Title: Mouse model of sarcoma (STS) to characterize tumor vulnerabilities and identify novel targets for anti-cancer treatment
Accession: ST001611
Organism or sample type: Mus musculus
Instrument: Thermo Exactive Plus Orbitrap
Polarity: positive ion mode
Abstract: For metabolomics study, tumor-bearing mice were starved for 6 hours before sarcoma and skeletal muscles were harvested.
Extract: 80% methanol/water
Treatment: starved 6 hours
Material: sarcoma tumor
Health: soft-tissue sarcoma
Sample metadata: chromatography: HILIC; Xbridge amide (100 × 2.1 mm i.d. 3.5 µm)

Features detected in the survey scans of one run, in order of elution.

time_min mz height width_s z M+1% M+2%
8.40 245.106 3.6e5 6 - - -
8.40 285.094 9.7e4 11 - - -
8.40 94.052 4.7e4 6 - - -
8.40 71.065 3.6e4 7 - - -
8.42 424.196 4.7e5 10 1 19 -
8.42 194.092 4.1e5 7 - - -
8.42 180.114 3.3e5 7 - - -
8.42 589.177 2.9e5 7 1 22 -
8.42 150.103 2.6e5 7 - - -
8.42 97.076 1.9e5 8 - - -
8.42 213.101 1.5e5 9 - - -
8.42 223.119 1.4e5 7 - - -
8.42 149.047 1.3e5 8 - - -
8.42 166.098 1.3e5 9 - - -
8.42 179.130 1.2e5 7 - - -
8.42 227.000 1.1e5 7 - - -
8.44 255.145 4.0e5 8 - - -
8.44 323.120 2.7e5 7 - - -
8.44 339.098 2.0e5 7 - - -
8.44 152.567 1.9e5 8 - - -
8.44 81.044 1.9e5 8 - - -
8.44 112.555 1.8e5 7 - - -
8.44 382.149 1.6e5 7 - - -
8.44 125.025 1.6e5 38 - - -
8.44 428.177 1.5e5 6 - - -
8.44 745.301 1.5e5 5 - - -
8.44 501.160 1.4e5 8 - - -
8.44 687.470 1.3e5 7 - - -
8.44 171.090 1.2e5 8 - - -
8.44 145.050 1.1e5 10 - - -
8.44 72.044 1.0e5 6 - - -
8.45 325.113 4.3e5 6 - - -
8.45 358.208 1.8e5 8 - - -
8.45 82.537 1.2e5 17 - - -
8.45 372.199 1.2e5 12 - - -
8.45 81.044 1.2e5 7 - - -
8.45 125.071 1.1e5 9 - - -
8.45 279.077 1.1e5 8 - - -
8.45 505.180 9.9e4 8 - - -
8.45 196.131 5.9e4 7 - - -
8.45 163.060 3.9e4 5 - - -
8.47 85.028 2.3e5 7 - - -
8.47 487.166 2.0e5 5 - - -
8.47 97.029 1.8e5 6 - - -
8.47 527.159 1.5e5 6 - - -
8.47 241.032 1.5e5 12 - - -
8.47 127.039 1.4e5 24 - - -
8.47 219.134 1.4e5 5 - - -
8.47 189.135 1.3e5 12 - - -
8.47 199.181 1.2e5 67 - - -
8.47 391.285 1.1e5 70 - - -
8.47 158.053 1.0e5 9 - - -
8.47 243.074 8.7e4 22 - - -
8.47 184.082 5.4e4 5 - - -
8.49 274.188 3.7e5 9 - - -
8.49 482.199 1.5e5 6 - - -
8.49 261.156 1.2e5 5 - - -
8.49 243.027 1.2e5 23 - - -
8.49 318.203 1.1e5 6 - - -
8.49 82.998 7.8e4 28 - - -
8.49 308.092 6.1e4 22 - - -
8.49 289.162 5.1e4 5 - - -
8.49 207.006 4.9e4 23 - - -
8.49 125.000 3.9e4 10 - - -
8.49 192.160 3.5e4 24 - - -
8.49 761.587 3.0e4 15 - - -
8.51 276.167 2.2e5 6 - - -
8.51 90.055 2.1e5 10 - - -
8.51 174.088 1.5e5 7 - - -
8.51 84.045 1.2e5 28 - - -
8.51 133.074 1.2e5 7 - - -
8.51 150.078 1.2e5 5 - - -
8.51 70.065 1.2e5 26 - - -
8.51 314.208 1.1e5 6 - - -
8.51 252.144 1.1e5 7 - - -
8.51 139.098 9.6e4 6 - - -
8.51 132.073 8.2e4 5 - - -
8.51 166.052 7.6e4 25 - - -
8.51 132.072 7.6e4 6 - - -
8.51 93.045 6.7e4 5 - - -
8.51 184.065 5.7e4 7 - - -
8.51 235.635 5.6e4 5 - - -
8.51 94.065 5.4e4 7 - - -
8.51 125.108 5.3e4 9 - - -
8.51 160.097 4.9e4 24 - - -
8.51 187.001 4.1e4 25 - - -
8.51 85.076 3.6e4 24 - - -
8.51 91.054 3.5e4 53 - - -
8.51 100.112 3.5e4 26 - - -
8.51 164.129 3.0e4 8 - - -
8.51 146.093 2.8e4 7 - - -
8.51 157.097 2.5e4 7 - - -
8.53 127.098 2.6e5 9 - - -
8.53 82.014 1.1e5 25 - - -
8.53 130.087 9.4e4 9 - - -
8.53 177.958 4.1e4 21 - - -
8.53 184.046 3.7e4 26 - - -
8.53 102.066 3.0e4 26 - - -
8.53 156.070 2.8e4 10 - - -
8.53 278.064 2.5e4 21 - - -
8.53 132.066 2.4e4 23 - - -
8.56 248.161 1.0e5 7 - - -
8.56 223.075 7.9e4 13 - - -
8.56 748.300 6.6e4 5 - - -
8.56 422.225 3.9e4 5 - - -
8.56 145.076 3.9e4 47 - - -
8.56 848.440 3.1e4 15 - - -
8.56 163.116 2.8e4 24 - - -
8.56 325.044 2.5e4 24 - - -
8.56 222.001 2.4e4 21 - - -
8.56 128.018 2.3e4 16 - - -
8.56 354.285 2.2e4 23 - - -
8.58 246.181 3.1e5 11 1 12 -
8.58 276.156 2.2e5 11 1 12 -
8.58 283.019 4.6e4 21 - - -
8.58 795.676 2.3e4 11 - - -
8.60 122.081 2.8e5 10 - - -
8.60 164.009 6.6e4 22 - - -
8.60 304.162 5.5e4 7 - - -
8.60 846.656 3.0e4 9 - - -
8.60 853.645 2.4e4 9 - - -
8.60 345.079 2.3e4 15 - - -
8.62 262.151 3.1e5 9 1 9 -
8.62 262.140 1.6e5 10 1 11 -
8.62 375.224 1.4e5 7 - - -
8.62 188.116 7.4e4 7 - - -
8.62 143.039 6.3e4 24 - - -
8.62 849.725 5.3e4 7 - - -
8.62 261.037 5.0e4 23 - - -
8.62 852.293 4.3e4 7 - - -
8.62 849.584 3.8e4 13 - - -
8.62 129.103 3.8e4 14 - - -
8.62 290.147 3.7e4 9 - - -
8.62 846.868 3.5e4 11 - - -
8.62 849.368 3.2e4 11 - - -
8.62 851.078 2.7e4 10 - - -
8.62 708.257 2.7e4 6 - - -
8.62 846.585 2.7e4 17 - - -
8.62 795.539 2.6e4 7 - - -
8.62 849.795 2.6e4 12 1 50 -
8.62 225.124 2.4e4 11 - - -
8.65 484.278 1.4e5 9 1 24 -
8.65 400.146 1.4e5 6 - - -
8.65 852.222 5.2e4 9 - - -
8.65 148.097 5.1e4 17 - - -
8.65 849.655 4.9e4 10 - - -
8.65 852.150 4.6e4 7 - - -
8.65 851.153 3.7e4 6 - - -
8.65 853.577 2.8e4 9 - - -
8.65 851.366 2.5e4 7 - - -
8.65 319.162 2.5e4 16 - - -
8.65 852.081 2.4e4 11 - - -
8.67 234.145 1.9e5 9 1 10 -
8.67 853.864 2.6e4 6 - - -
8.70 684.256 3.8e5 6 1 27 6
8.70 97.029 1.4e5 7 - - -
8.70 85.029 1.4e5 7 - - -
8.70 667.230 1.3e5 6 1 28 -
8.70 689.212 1.2e5 6 - - -
8.70 325.114 1.2e5 7 - - -
8.70 303.178 1.1e5 7 - - -
8.70 160.108 6.4e4 10 - - -
8.70 145.050 5.1e4 7 - - -
8.70 487.167 5.0e4 6 - - -
8.70 649.220 4.7e4 6 - - -
8.70 846.729 4.0e4 13 - - -
8.70 191.626 4.0e4 9 - - -
8.70 851.226 2.6e4 9 - - -
8.72 275.172 2.3e5 6 - - -
8.72 145.109 5.5e4 13 - - -
8.72 260.172 5.4e4 7 - - -
8.72 327.009 4.4e4 26 - - -
8.72 329.006 4.2e4 26 - - -
8.72 371.037 4.1e4 24 - - -
8.72 102.968 4.0e4 25 - - -
8.72 302.208 3.0e4 16 - - -
8.72 449.226 2.9e4 7 - - -
8.72 213.160 2.8e4 24 - - -
8.72 96.045 2.3e4 25 - - -
8.75 132.102 4.2e5 22 1 7 -
8.75 123.055 3.8e5 18 1 7 -
8.75 114.092 3.7e5 28 1 7 -
8.75 131.118 2.7e5 12 1 6 -
8.75 276.167 9.2e4 7 - - -
8.75 156.071 3.3e4 20 - - -
8.75 117.102 3.1e4 26 - - -
8.75 154.059 2.6e4 24 - - -
8.75 136.048 2.5e4 20 - - -
8.75 200.023 2.4e4 24 - - -
8.75 159.016 2.4e4 20 - - -
8.77 178.059 1.5e5 19 - - -
8.77 101.071 1.2e5 26 - - -
8.77 152.048 1.1e5 26 - - -
8.77 225.117 9.9e4 9 2 17 -
8.77 142.948 8.9e4 16 - - -
8.77 119.019 8.2e4 20 1 16 17
8.77 140.068 5.7e4 25 - - -
8.77 179.991 4.9e4 23 - - -
8.77 164.930 4.8e4 12 - - -
8.77 76.076 4.4e4 15 - - -
